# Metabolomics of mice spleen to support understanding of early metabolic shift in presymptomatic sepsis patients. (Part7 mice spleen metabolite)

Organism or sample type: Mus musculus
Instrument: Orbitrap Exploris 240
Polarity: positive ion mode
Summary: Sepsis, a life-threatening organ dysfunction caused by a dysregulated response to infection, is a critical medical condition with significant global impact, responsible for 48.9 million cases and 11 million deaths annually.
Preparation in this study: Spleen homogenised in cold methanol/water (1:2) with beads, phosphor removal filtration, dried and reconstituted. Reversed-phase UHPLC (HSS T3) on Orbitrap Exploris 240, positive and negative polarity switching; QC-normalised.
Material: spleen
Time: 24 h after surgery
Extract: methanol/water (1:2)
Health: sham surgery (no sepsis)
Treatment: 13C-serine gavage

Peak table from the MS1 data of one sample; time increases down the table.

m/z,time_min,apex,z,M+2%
388.219,5.80,3.4e5,-,-
528.266,5.80,3.3e5,-,-
137.060,5.82,1.6e6,-,-
218.079,5.82,1.6e6,-,-
400.198,5.82,1.4e6,1,-
666.116,5.82,6.4e5,-,-
147.044,5.82,6.0e5,-,-
104.053,5.82,5.2e5,-,-
331.198,5.82,4.9e5,-,-
665.864,5.82,4.8e5,2,-
464.025,5.82,4.5e5,-,-
119.049,5.82,3.9e5,-,-
636.338,5.82,3.6e5,3,-
383.229,5.82,3.2e5,-,-
792.836,5.82,3.1e5,-,-
297.145,5.83,2.4e6,-,-
613.033,5.83,1.8e6,3,-
404.193,5.83,9.4e5,1,-
652.212,5.83,8.4e5,-,-
652.045,5.83,7.5e5,2,-
414.253,5.83,5.8e5,2,-
705.392,5.83,5.6e5,3,-
793.036,5.83,5.6e5,-,-
384.716,5.83,5.3e5,2,-
793.236,5.83,5.0e5,-,-
171.113,5.83,4.2e5,-,-
409.245,5.83,4.0e5,-,-
793.437,5.83,3.9e5,-,-
793.638,5.83,3.8e5,-,-
786.850,5.83,3.5e5,-,-
405.751,5.83,3.0e5,-,-
787.050,5.83,3.0e5,-,-
86.940,5.83,2.9e5,-,-
206.139,5.83,2.8e5,-,-
683.394,5.83,2.8e5,-,-
910.857,5.83,2.7e5,3,-
143.118,5.84,1.6e6,-,-
468.275,5.84,7.0e5,2,-
785.055,5.84,6.7e5,-,-
342.156,5.84,6.4e5,-,-
398.228,5.84,6.0e5,-,-
785.256,5.84,5.5e5,-,-
355.198,5.84,4.1e5,-,-
651.877,5.84,4.0e5,2,-
785.457,5.84,3.7e5,-,-
785.657,5.84,3.2e5,-,-
429.230,5.84,3.0e5,2,-
425.239,5.85,1.9e6,-,-
245.090,5.85,1.2e6,-,-
802.663,5.85,8.4e5,-,-
802.462,5.85,7.3e5,-,-
886.844,5.85,6.0e5,3,-
802.863,5.85,5.3e5,-,-
300.155,5.85,4.6e5,-,-
803.063,5.85,3.5e5,-,-
595.344,5.85,3.5e5,-,-
802.260,5.85,3.4e5,-,-
413.238,5.85,2.9e5,-,-
185.128,5.86,2.3e6,-,-
274.176,5.86,2.1e6,-,-
104.071,5.86,1.0e6,-,-
303.064,5.86,8.5e5,-,-
204.136,5.86,7.3e5,-,-
853.162,5.86,7.1e5,3,-
401.287,5.86,6.8e5,-,-
217.118,5.86,6.2e5,-,-
241.095,5.86,5.8e5,-,-
320.164,5.86,5.4e5,-,-
459.190,5.86,5.4e5,-,-
372.208,5.86,5.0e5,2,-
373.244,5.86,4.6e5,-,-
355.713,5.86,3.0e5,-,-
344.181,5.86,2.9e5,-,-
435.281,5.87,1.3e6,1,-
585.851,5.87,1.2e6,2,-
642.043,5.87,8.5e5,3,-
235.111,5.87,5.7e5,-,-
357.747,5.87,3.9e5,-,-
418.230,5.87,3.8e5,-,-
296.158,5.87,3.7e5,-,-
369.213,5.87,3.3e5,-,-
502.257,5.88,2.3e6,2,-
306.145,5.88,1.8e6,1,-
384.772,5.88,1.4e6,2,-
215.139,5.88,8.1e5,-,-
290.171,5.88,5.9e5,-,-
256.850,5.88,5.0e5,-,-
187.144,5.88,4.1e5,-,-
300.217,5.88,3.6e5,-,-
312.153,5.88,3.5e5,-,-
381.211,5.89,9.9e5,-,-
424.699,5.89,9.2e5,2,-
300.192,5.89,7.0e5,-,-
438.255,5.89,6.4e5,-,-
544.322,5.89,5.4e5,2,-
312.192,5.89,4.2e5,1,-
628.688,5.89,3.6e5,3,-
547.809,5.89,3.6e5,-,-
583.794,5.89,3.5e5,2,-
415.255,5.89,3.5e5,-,-
479.260,5.89,3.4e5,-,-
417.782,5.89,2.9e5,2,-
281.099,5.90,1.8e6,-,-
333.192,5.90,1.6e6,1,-
792.650,5.90,1.5e6,-,-
791.848,5.90,1.4e6,1,-
594.026,5.90,1.1e6,3,-
734.743,5.90,9.2e5,3,-
318.202,5.90,7.0e5,-,-
393.213,5.90,6.7e5,-,-
669.365,5.90,4.8e5,2,-
528.788,5.90,4.8e5,-,-
761.245,5.90,3.7e5,-,-
760.843,5.90,3.6e5,-,-
269.160,5.90,3.4e5,-,-
550.319,5.90,3.0e5,-,-
340.184,5.90,3.0e5,-,-
730.386,5.90,2.8e5,3,-
792.449,5.91,2.5e6,-,-
660.208,5.91,2.4e6,3,-
660.041,5.91,1.2e6,3,-
320.124,5.91,1.2e6,-,-
253.128,5.91,8.1e5,-,-
662.713,5.91,7.7e5,-,-
527.355,5.91,4.2e5,-,-
663.046,5.91,3.7e5,-,-
330.179,5.91,3.6e5,-,-
761.043,5.91,3.5e5,-,-
393.266,5.91,2.9e5,-,-
436.237,5.93,1.5e6,2,-
795.052,5.93,9.1e5,-,-
276.181,5.93,8.9e5,-,-
304.187,5.93,7.9e5,-,-
795.253,5.93,7.4e5,-,-
794.851,5.93,7.1e5,-,-
662.544,5.93,6.4e5,3,-
327.202,5.93,6.0e5,-,-
529.290,5.93,5.1e5,-,-
795.453,5.93,4.8e5,-,-
794.651,5.93,4.2e5,-,-
326.169,5.93,4.1e5,-,-
662.378,5.93,3.2e5,-,-
653.399,5.93,3.2e5,-,-
258.170,5.93,3.1e5,-,-
85.065,5.93,3.1e5,-,-
264.181,5.93,3.0e5,-,-
464.612,5.93,2.8e5,-,-
313.122,5.94,1.4e6,1,-
439.224,5.94,1.2e6,2,-
345.145,5.94,1.1e6,-,-
261.090,5.94,1.0e6,-,-
304.150,5.94,6.1e5,-,-
380.229,5.94,5.4e5,-,-
470.236,5.94,4.0e5,-,-
159.102,5.94,3.4e5,-,-
810.465,5.94,3.1e5,3,-
253.152,5.95,1.3e6,-,-
365.182,5.95,5.0e5,2,-
213.160,5.95,3.8e5,-,-
675.056,5.95,3.6e5,3,-
328.187,5.95,3.0e5,-,-
419.226,5.96,2.2e6,2,-
199.144,5.96,1.9e6,-,-
442.747,5.96,1.9e6,2,-
310.174,5.96,1.6e6,-,-
580.692,5.96,3.9e5,3,-
250.094,5.96,3.8e5,-,-
526.361,5.96,3.7e5,2,-
344.228,5.96,3.3e5,-,-
801.123,5.96,2.9e5,3,-
623.037,5.96,2.9e5,3,-
361.198,5.97,2.5e6,1,-
462.288,5.97,2.0e6,2,-
617.705,5.97,1.7e6,3,-
369.213,5.97,1.3e6,-,-
325.139,5.97,1.0e6,-,-
246.145,5.97,5.0e5,-,-
556.309,5.97,4.4e5,-,-
463.780,5.97,3.9e5,2,-
334.161,5.97,3.3e5,-,-
357.213,5.97,3.1e5,-,-
539.294,5.97,2.9e5,3,-
401.287,5.98,2.3e6,1,-
283.126,5.98,1.9e6,1,-
643.361,5.98,1.7e6,2,-
429.242,5.98,8.7e5,3,-
197.128,5.98,7.3e5,-,-
503.543,5.98,6.9e5,2,-
503.793,5.98,5.9e5,-,-
482.783,5.98,5.0e5,2,-
435.269,5.98,4.8e5,-,-
465.780,5.98,4.6e5,2,-
469.295,5.98,4.6e5,-,-
330.202,5.98,4.4e5,-,-
361.069,5.98,4.3e5,-,-
521.282,5.98,4.1e5,-,-
483.257,5.98,3.9e5,-,-
451.266,5.98,3.1e5,-,-
463.531,5.98,3.0e5,-,-
225.121,5.99,1.8e6,-,-
332.218,5.99,8.5e5,1,-
355.905,5.99,7.9e5,-,-
255.132,5.99,6.8e5,-,-
89.060,5.99,4.7e5,-,-
215.139,5.99,4.5e5,-,-
626.308,5.99,3.4e5,2,-
415.219,5.99,3.3e5,-,-
458.334,5.99,2.8e5,-,-
274.213,6.00,2.1e6,-,-
256.175,6.00,1.3e6,-,-
362.164,6.00,9.3e5,2,-
133.086,6.00,9.2e5,-,-
507.269,6.00,8.2e5,2,-
645.393,6.00,5.2e5,-,-
269.096,6.00,4.3e5,-,-
562.332,6.00,3.4e5,2,-
613.702,6.00,3.1e5,-,-
359.229,6.00,3.0e5,-,-
177.112,6.00,2.9e5,-,-
371.265,6.02,2.0e6,1,-
269.111,6.02,1.3e6,-,-
229.118,6.02,1.3e6,-,-
708.405,6.02,1.2e6,1,13
302.207,6.02,1.0e6,1,-
201.123,6.02,9.7e5,-,-
289.116,6.02,6.1e5,-,-
304.187,6.02,5.2e5,-,-
495.281,6.02,5.1e5,-,-
241.116,6.02,4.6e5,-,-
431.932,6.02,4.3e5,-,-
595.016,6.02,4.3e5,3,-
646.716,6.02,4.2e5,3,-
347.054,6.02,4.1e5,-,-
136.076,6.02,3.2e5,-,-
647.896,6.02,3.0e5,-,-
212.092,6.02,2.8e5,-,-
334.140,6.03,1.1e6,-,-
439.224,6.03,7.0e5,-,-
695.068,6.03,5.4e5,-,-
576.343,6.03,4.0e5,-,-
187.108,6.03,3.7e5,-,-
420.235,6.03,3.4e5,-,-
456.294,6.03,2.8e5,-,-
104.053,6.04,1.1e6,-,-
296.158,6.04,1.0e6,-,-
744.087,6.04,9.4e5,3,-
650.368,6.04,4.5e5,2,-
510.047,6.04,4.3e5,-,-
428.771,6.04,4.3e5,-,-
502.323,6.04,4.1e5,-,-
452.285,6.04,3.9e5,-,-
510.298,6.04,3.8e5,-,-
581.869,6.04,3.5e5,2,-
310.140,6.04,3.5e5,-,-
221.096,6.04,3.1e5,-,-
692.044,6.04,2.8e5,3,-
292.133,6.05,2.4e6,-,-
257.093,6.05,1.4e6,-,-
218.085,6.05,6.0e5,-,-
299.179,6.05,5.0e5,2,-
437.276,6.05,4.2e5,-,-
416.230,6.05,3.7e5,-,-
433.914,6.05,3.6e5,-,-
488.320,6.05,3.6e5,-,-
591.350,6.05,3.4e5,-,-
364.226,6.05,3.4e5,2,-
368.229,6.05,3.3e5,-,-
350.171,6.06,2.0e6,1,-
275.100,6.06,1.9e6,-,-
260.160,6.06,1.8e6,-,-
116.071,6.06,1.4e6,-,-
341.206,6.06,1.4e6,2,-
516.778,6.06,9.5e5,2,-
633.360,6.06,9.2e5,3,-
166.086,6.06,8.3e5,-,-
242.150,6.06,7.2e5,-,-
282.120,6.06,5.9e5,-,-
490.743,6.06,5.8e5,-,-
643.341,6.06,5.2e5,1,-
456.766,6.06,4.4e5,-,-
681.404,6.06,4.1e5,-,-
583.335,6.06,3.6e5,-,-
432.236,6.06,3.3e5,-,-
410.227,6.06,3.2e5,-,-
207.113,6.06,3.0e5,-,-
621.043,6.06,3.0e5,3,-
469.277,6.07,1.6e6,1,-
435.271,6.07,6.9e5,-,-
292.171,6.07,6.6e5,-,-
407.265,6.07,4.9e5,1,-
416.287,6.07,4.5e5,-,-
189.123,6.07,3.9e5,-,-
600.317,6.07,3.0e5,-,-
694.376,6.07,3.0e5,-,-
543.387,6.08,1.8e6,1,-
302.111,6.08,1.7e6,-,-
574.831,6.08,1.2e6,2,-
347.208,6.08,1.1e6,-,-
263.103,6.08,9.4e5,-,-
700.066,6.08,7.4e5,3,-
251.137,6.08,6.8e5,-,-
464.303,6.08,5.8e5,-,-
413.240,6.08,5.6e5,-,-
344.182,6.08,4.6e5,-,-
638.031,6.08,3.0e5,3,-
743.372,6.09,1.6e6,1,-
300.199,6.09,1.2e6,2,-
371.229,6.09,7.5e5,1,-
620.375,6.09,2.9e5,3,-
599.391,6.10,1.2e6,1,-
391.227,6.10,9.9e5,3,-
603.574,6.10,9.3e5,-,-
277.118,6.10,8.4e5,-,-
378.202,6.10,8.4e5,1,-
318.148,6.10,7.3e5,-,-
603.323,6.10,6.6e5,2,-
391.724,6.10,5.6e5,-,-
213.160,6.10,5.4e5,-,-
804.095,6.10,4.3e5,3,-
354.200,6.10,4.3e5,-,-
279.080,6.10,4.2e5,-,-
506.297,6.10,3.9e5,-,-
758.741,6.10,3.0e5,-,-
604.075,6.10,2.9e5,-,-
261.144,6.11,9.1e5,-,-
487.324,6.11,8.5e5,-,-
545.623,6.11,5.8e5,3,-
269.147,6.11,5.0e5,-,-
435.224,6.11,4.8e5,-,-
436.604,6.11,4.4e5,3,-
743.932,6.11,4.0e5,-,-
500.295,6.11,3.1e5,2,-
222.149,6.11,3.0e5,-,-
472.277,6.11,2.8e5,-,-
654.402,6.11,2.8e5,-,-
678.346,6.13,2.7e6,1,-
310.140,6.13,1.4e6,-,-
666.383,6.13,1.3e6,3,-
225.121,6.13,8.8e5,-,-
375.214,6.13,8.6e5,-,-
387.296,6.13,6.7e5,-,-
313.186,6.13,6.2e5,-,-
892.717,6.13,6.1e5,-,-
892.517,6.13,5.8e5,-,-
638.722,6.13,5.2e5,3,-
892.317,6.13,5.1e5,-,-
322.176,6.13,4.9e5,-,-
892.919,6.13,4.7e5,-,-
376.187,6.13,4.3e5,-,-
902.317,6.13,3.9e5,-,-
625.367,6.13,3.6e5,-,-
501.579,6.13,3.4e5,-,-
177.102,6.13,3.2e5,-,-
699.406,6.13,3.2e5,3,-
234.079,6.13,3.2e5,-,-
445.636,6.13,3.0e5,3,-
276.134,6.14,2.5e6,1,-
185.071,6.14,2.1e6,-,-
132.102,6.14,1.8e6,-,-
283.176,6.14,1.2e6,-,-
432.751,6.14,7.6e5,2,-
69.070,6.14,6.5e5,-,-
551.804,6.14,5.9e5,2,-
171.113,6.14,4.9e5,-,-
902.517,6.14,4.5e5,-,-
143.118,6.14,4.4e5,-,-
902.715,6.14,4.0e5,-,-
360.213,6.14,4.0e5,-,-
159.065,6.15,2.4e6,1,-
490.306,6.15,1.4e6,-,-
284.101,6.15,1.2e6,-,-
247.129,6.15,1.1e6,-,-
557.293,6.15,1.0e6,1,-
492.282,6.15,8.8e5,1,-
159.092,6.15,7.9e5,-,-
413.240,6.15,7.8e5,-,-
515.330,6.15,6.7e5,-,-
463.746,6.15,6.3e5,2,-
314.181,6.15,5.7e5,-,-
297.154,6.15,5.5e5,-,-
581.839,6.15,5.3e5,-,-
415.303,6.15,5.1e5,-,-
314.207,6.15,5.0e5,-,-
433.302,6.15,4.5e5,-,-
640.839,6.15,4.4e5,2,-
419.242,6.15,3.9e5,-,-
613.299,6.15,3.8e5,-,-
685.117,6.15,3.6e5,-,-
357.213,6.15,3.4e5,-,-
397.244,6.15,3.3e5,-,-
359.229,6.15,3.2e5,-,-
701.387,6.15,2.7e5,-,-
295.165,6.16,2.4e6,-,-
374.169,6.16,2.2e6,1,-
461.334,6.16,2.0e6,-,-
253.152,6.16,1.8e6,-,-
130.086,6.16,1.3e6,-,-
227.079,6.16,1.2e6,-,-
331.198,6.16,1.0e6,-,-
459.318,6.16,9.4e5,-,-
